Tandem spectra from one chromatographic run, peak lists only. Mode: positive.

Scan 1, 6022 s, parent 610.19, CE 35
<221.09, 63>  <221.94, 36>  <250.94, 19>  <267.02, 151>  <268.01, 104>  <281.00, 93>  <282.14, 70>  <284.90, 36>  <355.05, 724>  <356.06, 999>  <370.88, 35>  <371.94, 60>  <415.16, 23>  <416.09, 45>  <574.78, 21>  <577.64, 50>  <592.32, 44>  <593.36, 66>

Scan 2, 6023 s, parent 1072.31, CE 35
<315.15, 335>  <341.23, 381>  <475.56, 502>  <524.42, 301>  <587.42, 690>  <742.75, 562>  <756.21, 276>  <773.12, 999>  <802.75, 339>  <810.63, 439>  <834.59, 481>  <836.36, 977>  <883.41, 494>  <988.56, 690>  <998.56, 285>  <1013.44, 455>  <1014.67, 287>  <1055.53, 538>

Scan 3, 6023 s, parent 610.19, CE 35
<221.04, 45>  <222.95, 34>  <267.06, 125>  <268.07, 83>  <269.08, 156>  <281.06, 81>  <282.02, 31>  <283.15, 113>  <305.38, 42>  <308.05, 21>  <355.06, 628>  <356.06, 393>  <357.10, 999>  <373.07, 42>  <490.87, 25>  <578.64, 49>  <593.43, 53>  <594.47, 49>

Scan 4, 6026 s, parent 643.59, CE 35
<300.29, 15>  <308.06, 28>  <333.47, 63>  <335.35, 999>  <336.37, 217>  <361.23, 25>  <399.22, 16>  <419.15, 17>  <470.79, 27>  <555.26, 25>  <569.32, 32>  <576.27, 27>  <583.15, 16>  <607.46, 33>  <609.25, 24>  <625.42, 143>  <626.16, 21>  <643.50, 42>

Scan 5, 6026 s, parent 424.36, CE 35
<364.51, 12>  <378.15, 13>  <379.30, 12>  <406.32, 83>  <407.31, 999>

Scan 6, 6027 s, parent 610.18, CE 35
<221.07, 55>  <222.02, 27>  <267.01, 203>  <268.03, 66>  <269.04, 167>  <280.99, 73>  <283.11, 56>  <286.01, 24>  <305.33, 48>  <355.04, 552>  <356.03, 341>  <357.05, 999>  <370.99, 29>  <372.92, 44>  <417.20, 31>  <578.91, 44>  <593.47, 54>  <594.58, 35>

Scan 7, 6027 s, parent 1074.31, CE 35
<536.46, 999>  <557.33, 436>  <633.09, 393>  <676.26, 420>  <719.27, 528>  <743.42, 427>  <753.31, 386>  <766.15, 494>  <768.85, 420>  <819.39, 635>  <956.62, 445>  <985.61, 473>  <997.57, 490>  <1013.67, 557>  <1029.51, 602>  <1046.68, 544>  <1055.32, 436>  <1056.06, 651>

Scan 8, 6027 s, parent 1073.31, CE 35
<341.18, 252>  <472.19, 390>  <487.33, 262>  <503.57, 213>  <518.47, 382>  <585.52, 259>  <645.34, 321>  <735.36, 999>  <795.78, 448>  <857.86, 412>  <910.98, 548>  <916.19, 321>  <934.25, 409>  <940.47, 274>  <952.50, 212>  <1000.46, 776>  <1027.59, 539>  <1054.72, 392>

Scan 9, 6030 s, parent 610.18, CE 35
<221.13, 51>  <248.94, 15>  <251.00, 16>  <266.97, 206>  <280.98, 96>  <284.85, 30>  <355.05, 999>  <370.97, 67>  <414.95, 21>  <489.14, 22>  <519.21, 16>  <520.30, 10>  <549.39, 18>  <573.35, 14>  <576.88, 27>  <591.25, 190>  <592.37, 73>

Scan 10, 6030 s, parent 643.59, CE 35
<268.21, 28>  <308.25, 51>  <335.33, 999>  <336.43, 388>  <355.55, 17>  <403.17, 16>  <421.25, 20>  <487.41, 17>  <490.62, 30>  <513.31, 26>  <523.34, 21>  <569.31, 31>  <593.88, 32>  <599.24, 17>  <607.38, 21>  <625.38, 116>  <626.31, 20>  <643.46, 34>

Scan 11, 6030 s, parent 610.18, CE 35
<221.09, 48>  <222.15, 22>  <266.99, 162>  <268.03, 85>  <269.06, 145>  <281.00, 105>  <282.21, 48>  <283.06, 90>  <287.11, 32>  <305.42, 45>  <355.05, 693>  <356.03, 482>  <357.11, 999>  <370.96, 51>  <372.94, 63>  <578.89, 53>  <593.39, 120>  <594.62, 62>

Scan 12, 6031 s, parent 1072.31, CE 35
<401.21, 163>  <412.03, 127>  <504.07, 179>  <575.47, 150>  <585.78, 105>  <685.47, 164>  <713.74, 130>  <761.13, 193>  <791.43, 205>  <803.52, 122>  <821.27, 999>  <845.37, 380>  <873.57, 142>  <901.42, 221>  <1013.86, 430>  <1016.08, 128>  <1030.93, 320>  <1056.69, 105>

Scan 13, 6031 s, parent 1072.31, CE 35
<419.24, 105>  <559.39, 83>  <601.48, 88>  <659.57, 89>  <718.55, 255>  <721.42, 122>  <733.06, 367>  <736.30, 89>  <806.54, 164>  <822.55, 121>  <828.32, 236>  <848.53, 262>  <880.43, 122>  <960.26, 305>  <1018.98, 337>  <1026.98, 999>  <1036.74, 181>  <1054.64, 269>

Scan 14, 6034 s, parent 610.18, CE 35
<220.97, 49>  <251.01, 16>  <265.07, 13>  <267.06, 228>  <281.09, 118>  <284.97, 29>  <355.03, 999>  <370.95, 56>  <415.01, 20>  <488.98, 20>  <519.07, 12>  <549.35, 21>  <576.87, 19>  <591.31, 135>  <592.49, 83>

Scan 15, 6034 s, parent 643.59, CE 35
<208.36, 25>  <308.48, 73>  <334.40, 59>  <335.43, 999>  <336.38, 332>  <337.24, 54>  <367.27, 27>  <369.57, 29>  <371.07, 28>  <513.34, 37>  <530.53, 35>  <585.22, 44>  <591.46, 24>  <597.57, 40>  <607.30, 45>  <625.32, 155>  <626.40, 60>  <643.38, 31>

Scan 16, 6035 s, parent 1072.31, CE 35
<412.53, 296>  <602.24, 646>  <663.60, 268>  <785.82, 285>  <803.57, 999>  <821.77, 688>  <855.33, 765>  <858.46, 359>  <876.00, 264>  <903.74, 280>  <971.23, 262>  <987.72, 585>  <993.60, 364>  <1013.29, 287>  <1038.51, 288>  <1044.74, 946>  <1053.69, 279>  <1058.24, 390>

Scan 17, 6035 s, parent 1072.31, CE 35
<411.18, 219>  <523.07, 234>  <535.28, 294>  <570.52, 266>  <719.61, 425>  <789.48, 298>  <817.81, 240>  <820.76, 282>  <825.00, 197>  <847.84, 190>  <934.41, 178>  <935.32, 445>  <942.02, 729>  <977.44, 362>  <993.89, 461>  <1011.04, 290>  <1035.64, 583>  <1054.02, 999>

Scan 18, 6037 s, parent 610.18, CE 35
<221.03, 55>  <250.96, 18>  <264.96, 12>  <267.06, 200>  <281.01, 96>  <284.89, 20>  <355.07, 999>  <371.04, 41>  <415.02, 19>  <488.98, 14>  <576.85, 26>  <591.36, 61>  <592.43, 43>

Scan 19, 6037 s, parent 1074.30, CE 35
<323.83, 386>  <548.58, 227>  <590.32, 290>  <601.17, 561>  <676.62, 227>  <681.52, 337>  <701.56, 333>  <765.31, 352>  <769.76, 521>  <783.45, 266>  <816.44, 570>  <831.61, 286>  <917.78, 227>  <943.71, 766>  <952.57, 507>  <971.56, 999>  <1041.46, 366>  <1055.81, 644>

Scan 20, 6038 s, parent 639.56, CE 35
<249.20, 108>  <265.05, 172>  <282.21, 667>  <283.38, 87>  <333.42, 999>  <335.33, 204>  <370.43, 109>  <371.23, 129>  <389.24, 370>  <390.37, 267>  <407.04, 227>  <407.91, 206>  <594.54, 903>  <605.31, 90>  <611.56, 132>  <612.45, 116>  <621.55, 425>  <622.57, 667>

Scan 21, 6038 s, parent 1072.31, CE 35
<443.48, 228>  <503.37, 282>  <647.30, 242>  <746.71, 297>  <789.69, 267>  <793.24, 452>  <795.33, 244>  <815.61, 361>  <857.66, 437>  <924.61, 377>  <969.65, 999>  <1009.87, 283>  <1011.61, 409>  <1025.60, 384>  <1026.23, 249>  <1053.20, 233>  <1054.78, 826>  <1072.62, 329>

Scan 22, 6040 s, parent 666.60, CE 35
<311.17, 220>  <371.40, 149>  <389.38, 202>  <415.30, 190>  <445.14, 162>  <467.30, 180>  <469.66, 118>  <479.06, 125>  <505.56, 180>  <577.36, 116>  <593.21, 130>  <604.30, 243>  <631.03, 201>  <636.31, 199>  <644.78, 112>  <648.81, 415>  <649.58, 999>  <650.46, 317>

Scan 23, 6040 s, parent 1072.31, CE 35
<553.05, 645>  <567.54, 553>  <572.64, 749>  <597.11, 518>  <617.27, 644>  <617.97, 369>  <628.60, 339>  <747.71, 461>  <789.44, 637>  <803.03, 655>  <805.74, 610>  <939.20, 452>  <1011.99, 444>  <1013.61, 611>  <1025.67, 676>  <1053.80, 999>  <1054.80, 360>  <1072.69, 382>

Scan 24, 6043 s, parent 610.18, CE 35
<221.04, 84>  <222.05, 41>  <250.66, 28>  <266.95, 212>  <268.06, 156>  <281.10, 118>  <282.07, 80>  <284.93, 28>  <355.05, 868>  <356.02, 999>  <371.00, 54>  <371.97, 61>  <416.11, 28>  <490.03, 22>  <577.04, 23>  <577.94, 26>  <592.53, 50>  <593.56, 70>

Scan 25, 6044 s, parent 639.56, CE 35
<205.02, 56>  <331.32, 58>  <333.47, 49>  <369.20, 207>  <371.17, 197>  <373.45, 57>  <387.34, 99>  <389.19, 737>  <390.51, 39>  <407.02, 296>  <425.38, 41>  <549.49, 59>  <581.36, 52>  <597.13, 76>  <603.18, 38>  <611.48, 382>  <621.45, 999>  <622.64, 41>

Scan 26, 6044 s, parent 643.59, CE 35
<308.09, 78>  <309.34, 348>  <335.39, 995>  <336.38, 999>  <337.47, 310>  <338.63, 75>  <363.19, 68>  <415.25, 134>  <429.34, 117>  <527.26, 73>  <536.21, 85>  <538.82, 73>  <542.37, 71>  <545.40, 92>  <590.71, 131>  <595.56, 134>  <626.33, 374>  <627.16, 376>

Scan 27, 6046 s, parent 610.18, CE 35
<221.05, 69>  <222.06, 25>  <265.10, 17>  <266.95, 241>  <268.05, 156>  <281.05, 106>  <282.04, 100>  <284.97, 34>  <298.78, 15>  <355.09, 862>  <356.04, 999>  <370.93, 43>  <371.95, 57>  <416.11, 19>  <490.11, 32>  <577.93, 47>  <592.46, 50>  <593.35, 64>

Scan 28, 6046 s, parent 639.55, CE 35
<205.05, 50>  <301.21, 36>  <308.32, 36>  <333.37, 55>  <335.44, 47>  <340.91, 58>  <369.24, 83>  <371.26, 283>  <387.25, 83>  <389.28, 525>  <391.11, 52>  <406.85, 360>  <579.48, 75>  <611.51, 360>  <620.73, 83>  <621.45, 999>  <622.47, 60>  <639.43, 49>

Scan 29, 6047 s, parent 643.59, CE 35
<221.08, 87>  <280.89, 120>  <308.73, 79>  <309.44, 251>  <335.35, 636>  <336.48, 999>  <337.52, 363>  <351.44, 73>  <355.10, 118>  <389.32, 78>  <416.20, 79>  <469.43, 89>  <581.15, 223>  <591.18, 167>  <597.84, 83>  <599.43, 91>  <626.39, 584>  <627.22, 145>

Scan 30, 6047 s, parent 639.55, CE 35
<247.16, 101>  <282.34, 999>  <283.30, 124>  <333.43, 992>  <335.50, 78>  <370.26, 77>  <371.38, 135>  <372.33, 145>  <389.25, 269>  <390.36, 308>  <406.66, 147>  <407.67, 176>  <594.67, 428>  <605.13, 131>  <611.56, 269>  <612.48, 149>  <621.48, 362>  <622.62, 777>

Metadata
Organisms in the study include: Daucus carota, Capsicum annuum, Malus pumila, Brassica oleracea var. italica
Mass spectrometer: LTQ-FT (Thermo Fisher Scientific)
This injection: organism: Daucus carota; tissue: root; isolate: KDRI2022_SE62_KP004
Dataset: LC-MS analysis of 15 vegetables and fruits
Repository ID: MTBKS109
